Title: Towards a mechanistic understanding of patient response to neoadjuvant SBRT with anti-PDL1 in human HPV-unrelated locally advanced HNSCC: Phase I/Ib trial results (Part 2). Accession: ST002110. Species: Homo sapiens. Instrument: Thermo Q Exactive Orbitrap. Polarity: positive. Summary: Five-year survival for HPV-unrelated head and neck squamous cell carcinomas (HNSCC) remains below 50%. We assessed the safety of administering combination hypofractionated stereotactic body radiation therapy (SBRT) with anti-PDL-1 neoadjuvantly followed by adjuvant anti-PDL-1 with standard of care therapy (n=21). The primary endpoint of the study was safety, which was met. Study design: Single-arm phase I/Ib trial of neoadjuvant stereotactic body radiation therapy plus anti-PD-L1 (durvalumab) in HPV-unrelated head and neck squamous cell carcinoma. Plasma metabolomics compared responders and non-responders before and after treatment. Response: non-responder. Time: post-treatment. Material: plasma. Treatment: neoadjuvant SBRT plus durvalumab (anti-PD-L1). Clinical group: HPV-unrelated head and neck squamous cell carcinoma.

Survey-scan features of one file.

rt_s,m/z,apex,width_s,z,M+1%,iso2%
124,301.073,1.6e5,2,1,15,29
124,184.068,8.6e3,5,-,-,-
124,255.206,8.2e3,3,-,-,-
124,151.111,6.9e3,2,-,-,-
124,829.554,5.9e3,3,-,-,-
124,745.591,4.6e3,3,-,-,-
124,753.587,4.2e3,2,-,-,-
124,192.138,1.1e4,2,-,-,-
124,372.347,1.1e4,2,-,-,-
124,616.175,6.6e3,5,-,-,-
124,797.586,5.8e3,3,-,-,-
124,752.557,5.2e3,2,-,-,-
124,815.631,5.0e3,3,-,-,-
124,326.377,1.9e4,2,1,20,-
124,209.117,1.3e4,2,-,-,-
124,125.071,3.1e3,3,-,-,-
125,225.196,4.6e4,2,-,-,-
125,194.154,1.2e4,3,-,-,-
125,846.492,1.1e4,6,-,-,-
125,708.263,8.3e3,5,-,-,-
125,765.525,7.6e3,5,-,-,-
125,766.535,7.1e3,3,-,-,-
125,285.334,4.9e3,3,-,-,-
125,339.345,4.4e3,6,-,-,-
125,366.372,3.5e3,2,-,-,-
125,727.566,2.9e3,3,-,-,-
125,113.071,3.1e4,2,-,-,-
126,158.154,2.3e5,2,-,-,-
126,371.326,2.8e4,2,-,-,-
126,209.153,1.1e5,2,-,-,-
126,623.341,1.7e4,2,-,-,-
126,822.501,1.5e4,7,-,-,-
126,241.227,9.4e3,3,-,-,-
126,340.357,5.0e3,3,-,-,-
127,415.211,2.5e5,2,1,28,5
127,432.237,1.5e5,2,-,-,-
127,437.192,6.0e4,2,1,29,-
127,84.057,2.2e4,5,-,-,-
127,281.138,1.1e4,4,-,-,-
127,135.080,9.7e3,6,-,-,-
127,461.271,9.6e3,2,-,-,-
127,299.148,4.7e3,3,-,-,-
127,286.143,2.3e5,2,1,17,-
127,453.166,2.7e4,2,1,36,-
127,119.085,2.0e4,2,-,-,-
127,848.521,8.0e3,7,-,-,-
127,217.105,5.8e3,7,-,-,-
127,147.128,5.5e3,4,-,-,-
127,112.020,5.0e3,3,-,-,-
128,844.490,2.5e4,4,1,48,-
128,300.289,1.2e4,2,-,-,-
128,846.499,1.2e4,4,-,-,-
129,113.071,6.2e4,2,-,-,-
129,81.045,5.6e4,2,-,-,-
129,428.373,3.1e4,2,-,-,-
129,144.944,9.3e3,6,-,-,-
129,76.039,8.0e3,6,-,-,-
129,125.071,5.3e3,3,-,-,-
129,212.200,1.5e5,2,-,-,-
129,824.504,5.7e3,8,-,-,-
131,307.187,1.1e4,2,-,-,-
131,302.232,7.9e3,2,-,-,-
131,81.045,6.9e4,2,-,-,-
131,113.071,5.8e4,2,-,-,-
132,146.929,5.2e3,4,-,-,-
132,431.383,4.5e3,3,-,-,-
133,145.040,9.1e3,4,-,-,-
133,215.983,6.9e3,5,-,-,-
133,281.164,3.8e4,2,-,-,-
133,429.372,1.9e4,9,-,-,-
133,148.981,9.5e3,5,-,-,-
133,145.023,9.4e3,14,-,-,-
133,327.214,4.9e3,6,-,-,-
134,113.071,6.8e4,2,-,-,-
134,173.941,1.6e4,14,-,-,-
134,430.379,1.6e4,5,-,-,-
134,144.837,1.4e4,9,-,-,-
134,81.045,1.0e5,2,-,-,-
134,171.943,4.0e4,13,-,-,-
134,145.029,1.1e4,11,-,-,-
134,100.112,4.0e3,2,-,-,-
135,144.929,8.7e3,2,-,-,-
135,219.872,5.5e3,7,-,-,-
136,81.045,1.5e5,2,-,-,-
136,113.071,1.2e5,2,-,-,-
136,95.060,4.2e4,3,-,-,-
136,217.104,8.8e3,4,-,-,-
136,121.966,1.0e5,15,-,-,-
136,104.959,3.7e4,17,-,-,-
136,253.227,2.2e4,3,-,-,-
136,144.941,1.1e4,9,-,-,-
136,221.870,7.9e3,7,-,-,-
137,794.567,7.1e3,2,-,-,-
137,74.096,8.9e4,7,-,-,-
137,90.976,4.0e4,6,-,-,-
137,104.107,2.6e4,3,-,-,-
137,129.958,2.4e4,5,-,-,-
137,144.934,1.5e4,4,-,-,-
137,104.952,1.2e4,7,-,-,-
137,131.956,1.2e4,7,-,-,-
137,828.550,1.2e4,5,-,-,-
137,136.112,9.9e3,3,-,-,-
137,833.585,9.7e3,11,-,-,-
137,795.573,9.5e3,2,-,-,-
137,333.955,9.4e3,5,-,-,-
137,145.038,9.1e3,3,-,-,-
137,831.568,8.2e3,3,-,-,-
137,676.546,6.4e3,3,-,-,-
137,102.947,6.3e3,7,-,-,-
137,96.922,6.0e3,3,-,-,-
138,106.957,2.1e4,7,-,-,-
138,794.603,9.0e3,2,-,-,-
138,726.560,5.1e3,3,-,-,-
139,526.292,1.5e4,4,1,49,-
139,144.930,9.2e3,11,-,-,-
139,144.924,8.8e3,3,-,-,-
139,496.338,6.6e3,4,-,-,-
139,88.068,5.9e3,6,-,-,-
139,145.023,1.1e4,9,-,-,-
139,822.502,8.2e3,7,-,-,-
141,132.003,1.9e4,13,-,-,-
141,186.008,1.2e4,5,-,-,-
141,145.040,1.1e4,9,-,-,-
142,90.072,3.8e3,7,-,-,-
142,75.100,7.1e3,5,-,-,-
143,81.045,2.8e5,2,-,-,-
143,113.071,1.8e5,2,-,-,-
143,502.292,4.8e4,4,1,25,-
143,95.060,4.3e4,2,-,-,-
143,97.076,3.9e4,2,-,-,-
143,80.049,1.9e4,2,-,-,-
143,253.227,1.6e4,2,-,-,-
143,85.084,1.3e4,2,-,-,-
143,82.065,8.8e3,2,-,-,-
143,84.044,8.6e3,3,-,-,-
143,65.019,5.2e3,6,-,-,-
143,79.990,1.5e4,2,-,-,-
143,524.274,1.5e4,3,-,-,-
143,483.075,1.2e4,2,-,-,-
143,122.924,9.2e3,3,-,-,-
144,145.126,7.8e3,6,-,-,-
144,846.499,4.5e3,7,-,-,-
145,796.076,6.0e3,3,-,-,-
145,804.550,5.4e4,24,-,-,-
145,82.945,2.9e4,25,-,-,-
145,831.569,7.4e3,12,-,-,-
145,144.923,7.2e3,7,-,-,-
145,148.981,5.8e3,8,-,-,-
145,146.833,5.0e3,7,-,-,-
145,106.039,4.8e3,11,-,-,-
145,862.508,4.7e3,11,-,-,-
145,807.632,4.6e3,11,-,-,-
145,240.120,4.4e3,5,-,-,-
145,525.277,2.9e3,3,-,-,-
146,90.976,4.2e4,11,-,-,-
146,107.966,5.7e3,5,-,-,-
146,821.491,3.6e3,3,-,-,-
146,322.294,5.7e3,2,-,-,-
146,228.007,4.8e3,23,-,-,-
146,81.045,8.2e4,2,-,-,-
146,113.071,6.4e4,2,-,-,-
146,813.618,1.4e4,7,-,-,-
146,327.250,1.3e4,2,-,-,-
146,332.331,9.9e3,7,-,-,-
146,857.585,7.1e3,2,-,-,-
146,546.351,6.7e3,9,-,-,-
146,797.084,5.5e3,4,-,-,-
146,440.383,5.5e3,2,-,-,-
146,528.307,5.1e3,2,-,-,-
146,809.650,4.9e3,25,-,-,-
146,864.517,4.1e3,9,-,-,-
146,140.903,3.4e3,7,-,-,-
146,750.541,3.0e3,12,-,-,-
146,820.580,2.9e3,3,-,-,-
146,120.102,2.6e3,7,-,-,-
147,835.603,1.8e4,33,-,-,-
147,732.608,9.1e3,5,-,-,-
147,795.067,5.9e3,6,-,-,-
147,145.031,5.8e3,7,-,-,-
147,769.556,5.4e3,3,-,-,-
147,773.586,5.1e3,2,-,-,-
147,256.299,3.9e3,2,-,-,-
147,722.508,3.2e3,4,-,-,-
147,359.239,3.0e3,6,-,-,-
147,793.556,5.4e3,13,-,-,-
148,524.370,2.2e4,13,1,33,-
148,158.964,5.6e3,8,-,-,-
148,130.159,5.3e3,9,-,-,-
148,783.067,4.8e3,10,-,-,-
148,354.284,4.6e3,9,-,-,-
148,829.552,4.5e3,10,-,-,-
148,86.060,2.1e3,4,-,-,-
148,542.323,1.2e4,4,1,30,-
148,148.987,8.3e3,6,-,-,-
148,312.325,5.4e3,3,-,-,-
148,368.424,3.4e3,2,-,-,-
149,478.292,7.4e4,4,1,28,7
149,111.522,6.8e3,7,-,-,-
149,281.258,6.0e3,3,-,-,-
149,173.078,5.9e3,6,-,-,-
